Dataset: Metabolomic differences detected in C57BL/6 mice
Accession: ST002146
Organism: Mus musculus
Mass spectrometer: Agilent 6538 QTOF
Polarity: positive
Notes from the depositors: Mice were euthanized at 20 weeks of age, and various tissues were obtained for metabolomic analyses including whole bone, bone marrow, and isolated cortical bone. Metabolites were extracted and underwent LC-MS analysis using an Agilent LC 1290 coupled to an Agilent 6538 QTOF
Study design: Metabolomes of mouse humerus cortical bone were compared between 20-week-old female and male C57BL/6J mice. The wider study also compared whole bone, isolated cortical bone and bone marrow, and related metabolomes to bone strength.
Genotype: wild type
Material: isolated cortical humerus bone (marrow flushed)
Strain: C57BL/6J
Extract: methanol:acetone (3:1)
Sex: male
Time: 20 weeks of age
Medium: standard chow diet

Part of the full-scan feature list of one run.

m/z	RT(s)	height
159.073	379	2.6e3
776.568	379	2.3e3
628.528	379	2.1e3
897.538	379	1.7e3
449.271	379	1.5e3
169.983	379	1.4e3
907.516	379	1.4e3
433.301	379	1.2e3
427.788	380	7.9e3
875.553	380	5.9e3
851.554	380	5.5e3
451.286	380	4.7e3
450.282	380	4.1e3
570.272	380	3.2e3
120.078	380	2.5e3
879.588	380	2.5e3
639.738	380	2.0e3
857.576	380	1.7e3
603.532	380	1.7e3
469.267	380	1.6e3
842.590	380	1.4e3
482.314	380	1.2e3
473.245	380	1.2e3
420.297	382	5.1e3
426.279	382	4.6e3
839.590	382	3.3e3
220.064	382	3.1e3
457.275	382	2.5e3
873.540	382	2.5e3
421.296	382	2.3e3
931.516	382	2.3e3
256.818	382	1.8e3
953.532	382	1.7e3
455.262	382	1.6e3
632.047	383	5.6e3
526.306	383	5.3e3
548.288	383	2.5e3
432.296	383	2.4e3
630.396	383	2.3e3
116.102	383	2.2e3
637.374	383	2.0e3
422.310	383	1.9e3
468.265	383	1.7e3
198.121	383	1.6e3
111.940	384	9.4e3
887.546	384	2.6e3
825.541	384	2.6e3
215.859	384	1.8e3
161.106	384	1.7e3
838.542	384	1.6e3
796.611	384	1.5e3
443.261	386	3.5e3
182.958	386	2.5e3
134.928	386	1.4e3
120.907	387	8.0e3
137.962	387	7.0e3
656.070	387	4.2e3
408.292	387	3.7e3
413.275	387	2.9e3
654.415	387	2.3e3
143.953	387	1.9e3
305.148	388	2.4e3
174.952	388	1.7e3
527.312	388	1.3e3
102.951	390	9.2e3
568.289	390	5.0e3
217.103	390	4.3e3
198.125	390	2.3e3
129.933	390	2.0e3
672.410	390	2.0e3
745.579	390	1.9e3
216.918	390	1.8e3
193.159	390	1.6e3
103.127	390	1.6e3
724.516	390	1.3e3
176.141	390	1.3e3
498.278	390	1.2e3
557.825	391	5.6e3
186.100	391	4.8e3
230.092	391	4.5e3
486.793	391	1.9e3
794.591	391	1.5e3
643.279	391	1.3e3
646.724	392	3.4e3
645.071	392	1.9e3
437.307	394	3.8e3
903.563	394	3.8e3
893.609	394	3.0e3
907.579	394	2.3e3
918.612	394	1.9e3
437.801	394	1.8e3
432.288	394	1.8e3
392.337	394	1.7e3
895.615	394	1.7e3
963.528	394	1.6e3
108.910	394	1.5e3
801.674	395	9.3e3
399.339	395	9.2e3
398.839	395	7.6e3
425.296	395	5.9e3
799.657	395	5.5e3
418.324	395	5.1e3
397.326	395	4.5e3
424.285	395	3.8e3
823.654	395	3.2e3
422.296	395	3.2e3
210.013	395	3.0e3
840.628	395	2.8e3
406.334	395	2.7e3
419.328	395	2.6e3
715.566	395	2.6e3
428.299	395	2.5e3
913.592	395	2.3e3
891.598	395	2.3e3
920.632	395	2.0e3
865.642	395	1.9e3
442.303	395	1.6e3
355.279	395	1.6e3
965.536	395	1.5e3
443.305	395	1.4e3
968.540	395	1.3e3
930.575	395	1.3e3
912.574	395	1.3e3
750.535	395	1.3e3
953.577	395	1.2e3
785.646	397	9.1e3
385.328	397	7.4e3
421.289	397	4.6e3
417.315	397	3.6e3
670.743	397	3.5e3
773.643	397	2.4e3
412.286	397	2.3e3
849.613	397	2.0e3
603.284	397	1.2e3
107.965	398	7.7e3
757.612	398	3.1e3
707.588	398	2.8e3
728.565	398	2.8e3
467.355	398	2.1e3
139.104	399	5.6e3
768.583	399	1.9e3
198.121	399	1.8e3
379.751	401	7.7e3
101.962	401	7.5e3
357.294	401	6.2e3
393.261	401	4.9e3
729.579	401	4.6e3
786.592	401	4.4e3
366.137	401	4.1e3
394.261	401	3.6e3
502.494	401	3.3e3
661.739	401	3.1e3
906.668	401	2.2e3
414.775	401	1.7e3
623.308	401	1.6e3
465.342	401	1.5e3
344.158	401	1.3e3
513.759	401	1.2e3
400.758	402	8.3e3
381.243	402	7.8e3
399.756	402	7.6e3
760.572	402	6.1e3
380.117	402	5.3e3
344.280	402	3.8e3
453.838	402	3.5e3
265.269	402	2.5e3
744.573	402	2.4e3
358.136	402	2.3e3
454.839	402	2.1e3
354.263	402	2.0e3
724.525	402	1.7e3
701.551	403	9.0e3
579.838	403	6.4e3
286.117	403	6.3e3
363.268	403	5.4e3
242.126	403	4.9e3
795.463	403	4.4e3
803.487	403	4.1e3
590.302	403	3.9e3
372.238	403	3.4e3
447.327	403	2.7e3
234.060	403	2.3e3
264.109	403	2.2e3
437.183	403	2.2e3
747.594	403	2.1e3
790.547	403	2.0e3
514.761	403	1.3e3
622.396	403	1.3e3
853.418	403	1.2e3
221.030	405	9.0e3
183.052	405	7.5e3
324.072	405	3.5e3
309.104	405	3.3e3
116.951	405	2.9e3
133.072	405	1.5e3
804.542	405	1.2e3
719.563	406	5.9e3
685.423	406	2.4e3
331.996	406	1.2e3
237.006	406	1.2e3
